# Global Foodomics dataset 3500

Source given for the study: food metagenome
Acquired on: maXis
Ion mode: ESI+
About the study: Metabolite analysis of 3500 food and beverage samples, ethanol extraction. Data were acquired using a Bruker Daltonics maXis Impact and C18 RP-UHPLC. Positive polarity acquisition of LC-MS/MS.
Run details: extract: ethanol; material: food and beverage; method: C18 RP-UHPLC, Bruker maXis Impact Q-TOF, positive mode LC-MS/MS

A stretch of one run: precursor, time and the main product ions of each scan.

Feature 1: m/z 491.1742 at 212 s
Peak m/z	491.1719	445.1667	347.0961	329.0828	429.1697	285.0919	473.1623	446.1691	348.0969	383.1671	185.0790	474.1632	430.1720	287.0736	330.0909	367.1718	301.1228	267.0896	160.0372	185.0417	288.0736	283.0805	431.1492	210.9918	385.1500
intensity	999	660	563	532	478	194	156	119	117	116	94	77	71	67	60	53	52	49	45	41	39	35	33	32	32

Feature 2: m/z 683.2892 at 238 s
Peak m/z	683.2881	317.0846	389.1948	220.0613	238.0701	97.0294	390.1950	622.0260	318.0881	544.1655	124.0391	239.0780	319.0943	382.1195	407.2045	127.0412
intensity	999	153	128	63	44	37	27	23	22	18	10	10	9	6	6	6

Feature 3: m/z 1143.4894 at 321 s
Peak m/z	1115.4933	1116.4969	1113.4773	1117.5065	1097.4873	1098.4980	1114.4810	1118.5170	1104.4904	1095.4551	1096.4562	335.0317	1103.4785	644.0030	1099.5233	279.0390	1073.4869
intensity	999	521	288	267	223	200	177	115	89	87	76	75	63	51	44	43	43

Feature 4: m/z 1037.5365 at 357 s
Peak m/z	1035.5154	421.3464	727.4365	231.0853	331.0631	171.0648	111.0446	439.3568	129.0560	332.0714	728.4459	404.3443	313.0506	597.3739	669.4454	215.1772	403.3433	158.9632
intensity	999	540	323	283	252	206	183	115	90	89	80	63	59	58	56	52	51	51

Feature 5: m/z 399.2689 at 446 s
Peak m/z	399.2717	283.2653	379.3213	133.9682	311.1873	380.3219	311.2905	115.9605	284.2638	195.1101
intensity	999	156	105	81	70	65	54	50	49	46

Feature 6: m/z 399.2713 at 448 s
Peak m/z	283.2633	399.2708	284.2689	379.3154	115.9580	311.2909	397.3018	380.3160	381.3100	397.2589	312.2952
intensity	999	509	173	138	90	66	50	44	39	35	35

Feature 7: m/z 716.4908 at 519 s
Peak m/z	184.0732	306.2798	577.5220	578.5242	307.2832	313.2698	128.9534	716.4863	185.0780	99.0815	575.5061	265.2476	229.1038	291.2010	308.2857
intensity	999	550	358	182	156	129	95	89	66	61	59	57	54	50	50

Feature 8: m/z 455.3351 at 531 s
Peak m/z	455.3339	453.3306
intensity	999	29

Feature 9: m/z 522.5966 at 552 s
Peak m/z	522.5965	177.0891	184.0734	80.9474	381.2941	165.0889	520.3690	277.1407	507.4257
intensity	999	64	58	57	54	51	41	39	38

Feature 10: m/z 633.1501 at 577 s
Peak m/z	633.1495	355.0682	357.0687	223.0643	225.0456	356.0688	283.0470	301.0590	358.0716	227.0420	123.0412	281.0538	299.0591	373.0964	431.0866	197.0774	359.0680	631.4525	268.9961	285.0115	73.0467	372.1081	224.0633	361.0291	343.0206	300.0705	371.1012	226.0604
intensity	999	47	46	26	24	20	20	20	18	14	12	12	11	11	10	10	10	10	9	9	9	9	9	8	8	8	7	7

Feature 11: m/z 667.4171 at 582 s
Peak m/z	599.4283	600.4314	311.2966	621.4096	312.3017	601.4354	665.4646	313.2993	181.0831	283.2736	90.9774	622.4159	193.0865	197.0755	665.2987	253.1406	664.4682
intensity	999	400	347	155	117	81	69	49	47	47	41	33	32	30	30	29	28

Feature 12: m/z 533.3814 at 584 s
Peak m/z	533.3813	531.3900	195.1013	339.2895	255.1207	251.1239	184.8903	124.0427	149.1331
intensity	999	135	109	80	66	53	46	36	35

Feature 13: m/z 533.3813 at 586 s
Peak m/z	533.3799	531.3841	251.1254	195.0978	242.8439	184.8886	299.3059
intensity	999	108	56	50	38	32	30

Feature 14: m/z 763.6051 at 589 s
Peak m/z	393.2992	184.0736	394.3000	185.0773	760.5801	761.5869	395.3054	124.9991	459.2494
intensity	999	642	217	70	44	37	24	24	23

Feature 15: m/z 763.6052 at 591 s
Peak m/z	184.0737	393.2987	185.0764	394.3005	760.5808	457.2296	459.2480	186.0787	761.5918
intensity	999	291	115	80	64	32	31	22	21

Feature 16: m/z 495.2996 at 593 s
Peak m/z	495.3000	184.8875	493.2301	493.3161	193.0834	181.0821	223.0931	184.0739	197.0826	123.0418
intensity	999	87	77	57	49	45	44	39	38	35

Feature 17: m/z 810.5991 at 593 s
Peak m/z	146.9823	810.5978	184.0732	751.5235	627.5315	628.5383	752.5295	808.5745	807.5630	605.5506	625.5178	749.5065	748.4960	164.9931	606.5506	624.5094	753.5560	86.0974	750.5076	467.2451	623.4952	626.5172	806.5612	607.5538	602.5177	603.5391	147.9866	587.5428
intensity	999	957	629	566	534	294	273	251	244	222	189	177	101	90	86	85	82	75	71	68	61	60	60	50	47	45	43	43

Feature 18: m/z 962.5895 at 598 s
Peak m/z	962.5880	681.3456	683.3613	736.5359	682.3484	184.0731	684.3666	901.7169	799.5447	800.5366	737.5312	347.0974
intensity	999	84	66	37	25	21	21	19	14	14	13	12

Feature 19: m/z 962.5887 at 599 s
Peak m/z	962.5887	736.5419	737.5359	901.7297	184.0723	551.5167
intensity	999	463	316	170	169	110

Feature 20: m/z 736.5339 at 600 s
Peak m/z	736.5334	482.3092
intensity	999	7

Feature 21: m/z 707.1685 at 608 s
Peak m/z	707.1685	357.0688	355.0729	223.0643	356.0678	358.0670	299.0618	224.0641	359.0290	361.0313	431.0873	301.0670	373.1029	285.0121	371.1009	287.0101	281.0537	343.0180	225.0633	372.1004	225.0459	362.0258	73.0463	226.0661	286.0168	705.5139	282.0525	360.0330
intensity	999	51	35	33	26	23	19	18	17	16	16	16	16	14	11	10	10	9	8	8	8	8	7	7	7	7	7	6

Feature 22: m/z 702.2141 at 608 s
Peak m/z	355.0708	299.0618	223.0630	359.0297	356.0717	429.0920	285.0099	371.1024	341.0182	357.0675	281.0503	262.2527	430.0912	225.0434	342.0208	297.0808	267.0014	300.0627	360.0294	372.1014	184.0742	603.5361	149.0465	431.0901	601.5191	293.2179	445.1200	577.5241
intensity	999	581	434	379	374	339	314	257	250	239	225	206	162	141	138	132	118	109	96	94	92	92	89	87	80	78	76	75

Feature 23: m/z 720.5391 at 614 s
Peak m/z	720.5381	577.5258	621.4843	599.4955	623.5011	120.9674	601.5175	263.2383	307.2815	625.5103	439.2260	627.4670	603.5380	148.9947	313.2789	600.5109	605.5574	717.4661	306.2781	195.0979	95.0840	457.2341	463.2132	576.5046	622.5026
intensity	999	72	70	60	52	50	49	43	41	35	29	28	28	26	26	25	24	24	23	21	20	20	18	18	18

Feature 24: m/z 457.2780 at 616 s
Peak m/z	457.2782	455.3403	270.3182	184.8907	95.0855	166.1235	123.0398	181.0834	267.1244	237.1089	197.0835	369.1881
intensity	999	100	67	62	59	59	58	58	56	53	51	49

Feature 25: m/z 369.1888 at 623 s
Peak m/z	123.0416	367.2117	179.1051	111.0433	183.0618	237.1104	184.8886	309.1292	83.0891
intensity	999	907	681	670	664	635	600	497	445

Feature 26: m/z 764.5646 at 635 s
Peak m/z	764.5663	184.0729	457.2312	761.5222	197.0831	459.2542	762.5520
intensity	999	307	64	40	33	29	28

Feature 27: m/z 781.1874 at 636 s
Peak m/z	781.1865	184.0738	355.0707	357.0662	356.0710	223.0647	300.0646	371.1036	299.0637	301.0638	372.0994	359.0291	358.0673	373.0939	287.0113	361.0245	343.0172	360.0229	285.0114	286.0123	224.0643	429.0854	225.0483	431.0878	266.9975	281.0539	283.0475	341.0170
intensity	999	155	98	67	49	43	29	29	28	26	26	25	24	23	23	22	20	19	18	16	14	14	14	14	13	13	13	12

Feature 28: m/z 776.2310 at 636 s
Peak m/z	355.0707	356.0716	299.0635	223.0634	371.1007	359.0299	357.0679	429.0901	285.0107	281.0514	445.1200	372.1015	341.0187	297.0811	360.0326	373.0978	225.0429	300.0644	267.0002	430.0910	184.0741	224.0649	431.0876	358.0688	282.0526	286.0130	301.0621	73.0460
intensity	999	352	330	308	264	258	198	194	185	145	121	119	113	110	90	90	89	89	84	79	71	71	66	62	53	50	46	42

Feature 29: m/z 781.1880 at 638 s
Peak m/z	781.1878	184.0740	357.0722	355.0713	356.0703	299.0599	223.0634	431.0865	361.0294	285.0089	359.0275	358.0686	225.0553	149.0459	301.0596	371.1006	360.0311	287.0042	224.0662	300.0662	283.0490	341.0211	373.1022	430.0925	267.0019	286.0092	372.0974	429.0863
intensity	999	267	105	83	80	64	61	46	35	34	32	31	30	28	28	27	26	24	24	23	22	20	20	20	20	18	18	17

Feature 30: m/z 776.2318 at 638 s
Peak m/z	355.0699	299.0641	371.0998	356.0722	184.0725	359.0285	285.0103	223.0660	281.0532	429.0906	225.0456	341.0178	297.0827	149.0449	357.0628	372.1003	167.0598	266.9957	300.0685	445.1193	287.0091	430.0893	282.0547	447.1153	342.0193	224.0636	446.1284	147.0652
intensity	999	444	369	356	355	325	285	229	228	219	170	158	137	129	126	102	95	92	89	84	77	77	73	72	67	67	66	62

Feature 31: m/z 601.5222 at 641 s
Peak m/z	601.5278	123.0432	599.5115	599.4641	193.0851	545.4893	558.0142	599.3448	137.0565	123.1171	93.0688	255.1187	599.4245	163.1550	95.0838
intensity	999	81	68	60	57	56	53	50	46	45	44	41	38	37	35

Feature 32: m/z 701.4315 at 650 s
Peak m/z	701.4316	605.5529	603.5275	601.5242	355.0716	195.0997	699.5836	299.0702	123.0427	699.3646	602.5192	577.5176	699.4210	237.1100	251.1277	339.2930	253.1422	604.5380
intensity	999	74	61	60	54	49	48	47	44	39	36	35	34	32	32	31	30	29

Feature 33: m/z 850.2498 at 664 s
Peak m/z	355.0703	371.1015	223.0643	299.0614	356.0721	429.0898	359.0277	357.0666	285.0107	341.0150	372.1031	445.1226	281.0526	297.0848	360.0302	373.0961	300.0634	430.0912	267.0005	446.1230	361.0243	149.0452	167.0550	73.0484	342.0205	431.0873	301.0593	225.0439
intensity	999	352	268	258	258	242	207	168	152	135	125	117	105	96	89	87	84	81	66	65	65	58	56	55	54	53	52	50

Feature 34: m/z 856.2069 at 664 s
Peak m/z	856.2070	357.0686	355.0699	356.0706	358.0691	372.0995	299.0610	359.0282	373.0973	223.0653	360.0280	371.1025	361.0314	300.0625	301.0587	362.0265	430.0923	359.0641	287.0108	431.0867	225.0477	432.0872	343.0196	447.1231	224.0646	374.0888	285.0131	149.0464
intensity	999	170	140	134	63	50	50	49	47	46	45	39	36	35	35	32	32	32	31	29	29	27	26	21	19	19	18	17

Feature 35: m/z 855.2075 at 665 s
Peak m/z	855.2064	355.0705	356.0718	357.0679	299.0624	359.0269	360.0337	223.0638	371.1025	281.0503	429.0930	372.1062	301.0628	300.0646	431.0859	373.0964	358.0701	361.0280	285.0110	341.0218	430.0904	149.0459	225.0433	224.0640	287.0072	73.0473	297.0769	342.0197
intensity	999	436	306	294	176	150	122	117	107	100	93	92	86	85	81	81	80	74	73	68	68	66	60	52	47	39	36	33

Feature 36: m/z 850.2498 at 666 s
Peak m/z	355.0705	371.1004	356.0715	359.0294	429.0902	299.0621	223.0637	285.0082	372.1043	357.0698	281.0500	341.0173	224.0647	361.0269	297.0846	430.0891	266.9993	445.1204	360.0269	373.0958	415.0382	342.0174	73.0468	300.0644	239.0956	446.1235	225.0549	226.0438
intensity	999	381	331	277	262	221	207	162	144	132	121	99	84	84	82	82	78	77	75	73	62	60	57	54	48	48	43	43

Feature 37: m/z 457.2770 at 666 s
Peak m/z	457.2786	235.1329	253.1032	255.1194	455.2339	165.0529	455.3053	187.0349	135.0804	181.0871	223.0944	193.0787	275.1283	353.1206
intensity	999	51	49	49	48	45	40	36	32	31	30	30	30	29

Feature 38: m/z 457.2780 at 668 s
Peak m/z	457.2767	123.0418	291.0788	181.0839	169.0457	455.3435	455.2260	267.1221	454.2475
intensity	999	107	61	57	56	46	36	33	30

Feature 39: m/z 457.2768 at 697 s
Peak m/z	457.2771	181.0836	455.2262	307.1485	195.0969	123.0455	251.1257	174.9920	455.3348	209.0810	223.0946	313.1682	295.1521	165.0543	289.1382	179.0681	235.1285	137.0557	237.1518	253.1082
intensity	999	105	57	50	48	47	41	38	36	35	33	31	30	29	29	28	28	27	27	27

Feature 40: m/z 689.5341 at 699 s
Peak m/z	689.5316	686.4395	123.0412	687.4557	193.0809	251.0872	367.1726	627.5605	687.5353	195.1008	181.0879	686.5667	209.1145	101.0714
intensity	999	51	21	19	15	13	12	12	11	11	10	10	10	10

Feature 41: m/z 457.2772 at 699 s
Peak m/z	457.2785	123.0415	237.1089	325.1617	455.3297	239.0909	197.0766	209.0801	335.1990	195.0630	312.1468	253.1024	207.0943	181.0861	295.1465
intensity	999	92	55	40	38	36	36	30	30	26	25	24	24	23	23

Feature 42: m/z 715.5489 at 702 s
Peak m/z	715.5464	713.3739	713.4506	713.6200	123.0430	181.0843	329.1569	369.1877	712.4693	211.0909	291.1107
intensity	999	33	31	29	22	20	19	19	19	19	17

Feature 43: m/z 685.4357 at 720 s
Peak m/z	685.4359
intensity	999

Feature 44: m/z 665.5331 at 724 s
Peak m/z	665.5365	495.2672	663.4625	311.2934	551.3280	607.3897	496.2695	552.3220	237.1086	663.3393	255.1211	440.2051	181.0849	335.1543	381.1503	407.1962	165.0518	221.1128	421.2283	305.1425	349.1614	205.0845
intensity	999	205	131	127	118	105	88	69	55	55	46	45	43	43	43	43	34	34	34	34	34	33

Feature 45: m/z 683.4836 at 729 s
Peak m/z	615.4984	616.4984	617.4990	90.9778	681.4619	163.0733	329.1593	197.0797	363.1843	311.1815	615.4119	313.2754	209.0713	293.1386
intensity	999	440	101	59	41	32	31	30	28	26	26	25	25	25

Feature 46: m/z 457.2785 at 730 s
Peak m/z	457.2778	267.1187	123.0430	181.0833	183.0607	455.3306	325.1667	163.0730	223.0973	309.1292	197.0776
intensity	999	59	43	41	36	35	28	27	26	26	24

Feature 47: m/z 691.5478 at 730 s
Peak m/z	691.5480	123.0419	688.4452	689.5356	153.0531
intensity	999	10	9	8	6

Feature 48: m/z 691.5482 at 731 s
Peak m/z	691.5489	689.5020	279.1230	237.1128	221.1144	349.2011	688.4399
intensity	999	7	7	7	6	5	5

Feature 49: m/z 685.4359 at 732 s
Peak m/z	685.4388	683.4328	615.5020	237.1100	209.0767	397.1805	123.0450	193.0827	271.1223	683.3391	251.0865	683.5298	181.0858
intensity	999	87	72	53	44	41	39	38	37	36	35	35	33

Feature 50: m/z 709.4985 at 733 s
Peak m/z	641.5126	642.5145	643.5182	707.4692	707.1639	90.9781	181.0842	381.1951	706.4891	123.0420	644.5225
intensity	999	471	130	62	40	37	33	22	22	21	21

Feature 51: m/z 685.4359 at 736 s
Peak m/z	685.4339	615.4959	616.4999	617.5037	90.9772	683.4390	359.2529	237.1115	123.0436	309.1318	177.0903	683.4047	683.5993	181.0828	313.2709	281.1086
intensity	999	827	425	92	78	61	60	49	45	40	37	36	33	31	29	29
